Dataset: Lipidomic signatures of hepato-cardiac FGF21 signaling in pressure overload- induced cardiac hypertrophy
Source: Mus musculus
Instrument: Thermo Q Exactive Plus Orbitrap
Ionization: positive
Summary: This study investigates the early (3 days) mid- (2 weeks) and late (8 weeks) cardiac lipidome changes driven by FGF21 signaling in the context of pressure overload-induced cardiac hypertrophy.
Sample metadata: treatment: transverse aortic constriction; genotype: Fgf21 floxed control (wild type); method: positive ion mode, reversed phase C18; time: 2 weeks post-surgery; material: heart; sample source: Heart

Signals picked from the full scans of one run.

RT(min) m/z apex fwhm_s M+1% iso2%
8.60 173.2009 1.2e5 16 - -
8.63 756.5481 1.9e6 16 41 -
8.63 334.3369 2.4e5 32 - -
8.63 1490.1077 1.9e5 8 - -
8.63 153.1383 1.6e5 11 - -
8.63 1483.0893 1.5e5 11 - -
8.63 396.3310 1.0e5 10 - -
8.64 224.1276 9.9e5 28 - -
8.64 772.5234 3.3e5 17 - -
8.64 1493.1283 1.7e5 5 - -
8.64 367.3074 1.7e5 7 - -
8.64 872.5547 1.6e5 9 - -
8.64 514.5340 1.5e5 25 - -
8.64 572.4359 1.4e5 13 - -
8.64 388.2531 1.4e5 12 - -
8.64 222.1120 1.4e5 21 - -
8.64 302.3046 1.1e5 10 - -
8.67 605.5494 2.7e5 17 - -
8.67 815.5620 1.5e5 7 - -
8.67 172.1885 1.3e5 20 - -
8.69 758.5546 4.3e5 8 - -
8.69 719.5794 2.2e5 19 - -
8.69 468.3886 1.4e5 21 - -
8.69 882.6045 1.3e5 5 - -
8.69 199.1908 1.0e5 7 - -
8.69 238.2272 9.4e4 10 - -
8.70 848.6136 5.2e5 8 45 -
8.70 730.5746 3.4e5 10 36 -
8.70 199.0747 2.2e5 15 - -
8.70 438.3779 1.3e5 19 - -
8.70 305.3024 1.2e5 9 - -
8.70 186.9796 1.0e5 8 - -
8.70 199.0724 1.0e5 8 - -
8.70 526.4308 9.7e4 10 - -
8.70 158.1536 9.6e4 11 - -
8.70 186.9730 9.3e4 11 - -
8.72 1434.0855 3.1e5 11 104 78
8.72 186.8511 2.2e5 13 - -
8.72 535.8756 2.2e5 11 - -
8.72 199.1800 2.1e5 40 - -
8.72 658.5410 2.0e5 28 - -
8.72 1492.1837 2.0e5 10 - -
8.72 239.1483 1.8e5 21 - -
8.72 346.3096 1.8e5 29 - -
8.72 440.3575 1.5e5 23 - -
8.72 424.3622 1.3e5 19 - -
8.72 186.9779 9.3e4 6 - -
8.72 332.2059 7.9e4 5 - -
8.73 840.5736 1.1e6 21 46 -
8.73 169.1696 1.0e6 35 14 -
8.73 686.5715 1.7e5 19 - -
8.73 228.2317 1.6e5 15 - -
8.73 183.1012 1.2e5 10 - -
8.73 199.1918 1.2e5 11 - -
8.73 199.2084 1.0e5 6 - -
8.73 170.0960 8.3e4 12 - -
8.75 745.5580 1.3e5 4 - -
8.75 1477.0794 1.1e5 4 - -
8.76 610.1833 9.1e5 8 48 39
8.76 171.1852 8.5e5 22 - -
8.76 765.5984 5.2e5 18 - -
8.76 836.5431 3.3e5 17 - -
8.76 1491.1802 3.0e5 11 - -
8.76 714.1652 2.2e5 13 - -
8.76 478.2921 2.0e5 10 - -
8.76 186.0772 1.3e5 8 - -
8.76 186.8490 1.2e5 14 - -
8.76 284.3304 7.2e4 10 - -
8.78 167.1539 1.4e6 12 - -
8.78 818.6376 8.7e5 20 - -
8.78 559.5075 2.4e5 10 - -
8.78 1458.1410 1.8e5 7 - -
8.78 212.2116 1.7e5 26 - -
8.78 300.2008 1.4e5 10 - -
8.78 227.1271 1.1e5 17 - -
8.81 864.5746 3.7e5 19 80 -
8.81 804.6229 2.5e5 15 - -
8.81 799.5412 2.1e5 14 - -
8.81 152.0703 1.5e5 18 - -
8.81 341.3041 1.1e5 16 - -
8.83 706.5748 1.2e6 15 34 -
8.83 190.2702 1.0e6 13 - -
8.83 844.0788 4.5e5 12 71 -
8.83 190.2676 4.4e5 13 - -
8.83 830.5669 4.2e5 8 - -
8.83 779.6016 3.1e5 8 - -
8.83 761.1630 2.4e5 7 - -
8.83 861.7028 2.1e5 12 - -
8.83 789.5444 1.8e5 12 - -
8.83 864.6367 1.7e5 11 - -
8.83 717.5245 1.6e5 12 - -
8.83 460.2809 1.6e5 7 - -
8.83 1466.1489 1.5e5 10 - -
8.83 703.5750 1.4e5 22 - -
8.83 190.0189 1.0e5 13 - -
8.83 195.1375 1.0e5 13 - -
8.83 274.1640 9.3e4 9 - -
8.83 190.5207 9.2e4 10 - -
8.83 185.0570 9.0e4 12 - -
8.85 761.2744 3.3e5 15 52 -
